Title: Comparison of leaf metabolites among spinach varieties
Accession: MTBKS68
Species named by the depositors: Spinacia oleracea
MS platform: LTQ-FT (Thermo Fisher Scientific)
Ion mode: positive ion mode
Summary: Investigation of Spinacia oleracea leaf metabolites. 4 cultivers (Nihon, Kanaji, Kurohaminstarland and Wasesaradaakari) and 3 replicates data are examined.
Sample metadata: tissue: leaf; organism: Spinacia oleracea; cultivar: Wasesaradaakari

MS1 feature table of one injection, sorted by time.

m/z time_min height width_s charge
844.461 0.17 3.7e3 14 -
985.320 0.25 4.0e3 17 -
359.743 0.31 7.1e3 29 -
810.435 0.34 3.5e4 24 -
378.028 0.34 3.2e4 66 1
415.449 0.34 1.2e4 22 -
539.626 0.37 6.8e3 11 -
305.143 0.40 4.4e3 19 -
812.919 0.48 4.7e3 14 -
308.001 0.51 3.6e4 7 -
309.998 0.51 2.9e4 7 -
611.271 0.60 3.7e3 15 -
309.998 0.63 3.2e4 64 -
188.019 0.63 1.6e4 32 -
376.023 0.63 8.7e3 22 -
609.243 0.63 7.6e3 12 -
1125.686 0.63 6.0e3 50 -
117.590 0.63 5.7e3 25 -
380.026 0.66 8.3e3 54 -
579.271 0.66 6.7e3 66 -
540.934 0.66 6.0e3 37 -
553.249 0.66 4.6e3 22 -
1361.766 0.70 8.3e3 29 -
562.838 0.73 6.0e3 17 -
811.941 0.73 4.6e3 63 -
376.042 0.76 4.1e4 10 -
830.391 0.76 4.6e3 21 -
189.019 0.79 6.6e3 12 -
394.312 0.79 5.4e3 22 -
553.582 0.79 3.3e3 13 -
405.210 0.82 1.0e4 30 -
189.018 0.85 1.0e4 13 -
1219.562 0.85 6.3e3 27 -
810.433 0.88 2.4e4 22 -
539.622 0.88 8.0e3 23 -
235.182 0.93 2.0e4 8 -
811.349 0.99 4.7e3 13 -
376.023 1.02 8.6e3 12 -
188.020 1.05 1.2e4 9 -
189.018 1.05 1.1e4 25 -
1360.766 1.05 4.3e3 9 -
611.300 1.05 3.6e3 24 -
405.209 1.15 9.1e3 14 -
1253.531 1.15 5.5e3 25 -
117.590 1.15 5.1e3 17 -
305.143 1.15 4.8e3 27 -
378.031 1.18 2.5e4 10 -
394.315 1.18 6.6e3 35 -
405.460 1.18 6.6e3 22 -
810.399 1.21 4.6e4 18 -
810.935 1.21 2.3e4 29 -
539.625 1.21 8.8e3 32 -
1116.057 1.21 7.0e3 56 -
311.001 1.21 6.1e3 33 -
415.198 1.24 8.8e3 27 -
609.242 1.24 8.4e3 19 -
415.449 1.24 7.5e3 19 -
309.004 1.24 5.5e3 43 -
117.590 1.24 5.1e3 21 -
810.969 1.24 4.7e3 15 -
188.019 1.27 1.5e4 20 -
378.020 1.27 7.0e3 110 -
548.270 1.27 6.7e3 34 -
1139.652 1.27 5.7e3 32 -
810.481 1.27 2.8e3 12 -
811.401 1.30 1.4e4 24 -
608.268 1.33 4.7e3 10 -
611.270 1.33 3.0e3 15 -
378.014 1.33 2.8e3 24 -
608.839 1.38 2.3e3 22 -
378.028 1.41 2.6e4 9 -
405.467 1.41 4.3e3 29 -
609.243 1.44 1.0e4 40 -
304.637 1.44 9.0e3 52 -
189.019 1.44 8.5e3 21 -
561.936 1.47 5.7e3 17 -
562.838 1.47 5.0e3 9 -
611.299 1.47 4.2e3 25 -
540.951 1.53 3.5e4 15 -
810.937 1.53 3.1e4 19 -
189.018 1.53 1.4e4 29 -
415.449 1.53 1.1e4 19 -
376.023 1.53 8.7e3 88 -
810.967 1.53 8.4e3 19 -
305.143 1.53 4.9e3 19 -
553.275 1.53 3.5e3 19 -
812.919 1.56 7.1e3 44 -
539.616 1.61 7.4e3 19 -
269.812 1.61 6.8e3 35 -
1360.762 1.61 6.2e3 24 2
405.218 1.61 3.7e3 17 -
1139.658 1.64 6.0e3 17 -
190.017 1.64 4.0e3 19 -
235.183 1.67 2.1e4 7 -
987.316 1.67 5.6e3 12 -
235.184 1.67 4.9e3 20 -
553.249 1.67 2.6e3 9 -
608.268 1.70 5.3e3 34 -
1125.687 1.70 4.8e3 10 -
188.019 1.73 1.2e4 16 -
359.747 1.87 7.0e3 10 -
547.934 1.90 1.1e4 21 -
1080.555 1.90 9.9e3 54 -
376.030 1.93 4.0e4 43 1
308.001 1.93 3.8e4 14 -
405.461 1.93 8.9e3 104 -
811.455 1.93 3.8e3 38 -
810.434 1.96 3.2e4 36 -
539.627 1.96 9.2e3 14 -
539.612 1.96 9.1e3 33 -
394.312 1.96 6.9e3 9 -
609.311 1.99 6.3e3 71 -
380.038 2.02 1.1e4 10 -
562.838 2.02 9.0e3 14 -
1360.763 2.02 6.1e3 14 -
379.043 2.02 5.5e3 12 -
415.449 2.07 6.0e3 12 -
309.998 2.10 3.1e4 16 -
188.019 2.10 1.5e4 34 -
309.004 2.13 5.7e3 16 -
305.143 2.19 4.6e3 19 -
382.039 2.19 2.9e3 14 -
609.242 2.22 6.8e3 14 -
376.017 2.22 2.4e3 26 -
235.182 2.25 1.8e4 8 -
547.934 2.25 8.3e3 24 -
359.751 2.25 5.3e3 14 -
311.995 2.30 8.6e3 42 -
1361.264 2.30 7.9e3 14 -
1219.562 2.30 5.9e3 34 -
1120.728 2.33 4.1e3 12 -
553.608 2.33 2.7e3 23 -
1125.689 2.36 5.7e3 38 -
269.809 2.39 8.7e3 7 -
269.813 2.39 8.7e3 31 -
1139.656 2.39 7.2e3 21 -
540.934 2.39 6.0e3 125 -
818.875 2.39 3.2e3 12 -
608.268 2.42 5.0e3 24 -
189.020 2.42 3.6e3 21 -
117.590 2.45 5.8e3 16 -
810.434 2.48 2.9e4 33 -
415.199 2.48 1.3e4 10 2
810.472 2.48 5.4e3 33 -
188.019 2.53 1.4e4 16 -
1080.557 2.53 7.7e3 8 -
415.449 2.56 1.4e4 42 -
609.243 2.56 7.6e3 28 -
811.348 2.56 3.4e3 16 -
610.268 2.59 1.7e4 83 -
189.018 2.59 1.4e4 26 -
304.637 2.59 8.2e3 12 -
609.338 2.59 3.4e3 20 -
553.262 2.62 4.5e4 74 -
309.998 2.62 3.8e4 36 -
570.326 2.62 3.8e4 101 -
381.036 2.62 2.9e4 37 -
188.019 2.62 1.8e4 12 -
625.277 2.62 1.3e4 17 -
405.197 2.62 1.2e4 17 -
359.752 2.62 7.6e3 30 -
380.042 2.62 7.0e3 30 -
117.590 2.62 6.0e3 24 -
394.312 2.62 5.7e3 12 -
811.454 2.62 4.3e3 40 -
235.185 2.62 4.1e3 12 -
818.916 2.65 1.7e4 69 -
812.421 2.65 1.6e4 31 -
405.209 2.65 1.3e4 74 -
579.271 2.65 5.6e3 50 -
609.223 2.65 2.8e3 18 -
380.039 2.68 9.8e3 28 -
540.617 2.76 4.2e4 8 3
609.305 2.76 2.5e4 14 -
810.936 2.76 2.5e4 59 1
405.465 2.76 4.1e3 38 -
379.031 2.79 4.8e3 48 -
611.264 2.79 3.2e3 18 -
377.034 2.82 5.7e3 56 -
376.130 2.85 2.7e3 21 -
1115.093 2.89 2.5e3 16 -
376.042 2.95 3.5e4 9 -
1080.888 2.95 8.7e3 18 -
548.270 2.95 8.5e3 37 -
405.216 2.95 5.8e3 18 -
1102.640 2.95 3.3e3 12 -
394.307 3.00 5.8e3 18 -
810.971 3.00 5.7e3 50 -
609.243 3.03 1.1e4 16 -
540.628 3.03 3.2e3 20 -
610.268 3.06 1.3e4 38 -
304.637 3.06 9.4e3 30 -
117.590 3.06 6.5e3 21 -
188.020 3.09 1.3e4 7 -
189.018 3.12 1.5e4 38 -
382.039 3.12 3.1e3 17 -
188.019 3.15 1.5e4 20 -
405.210 3.15 1.2e4 83 -
405.448 3.15 8.7e3 34 -
547.934 3.15 8.0e3 38 -
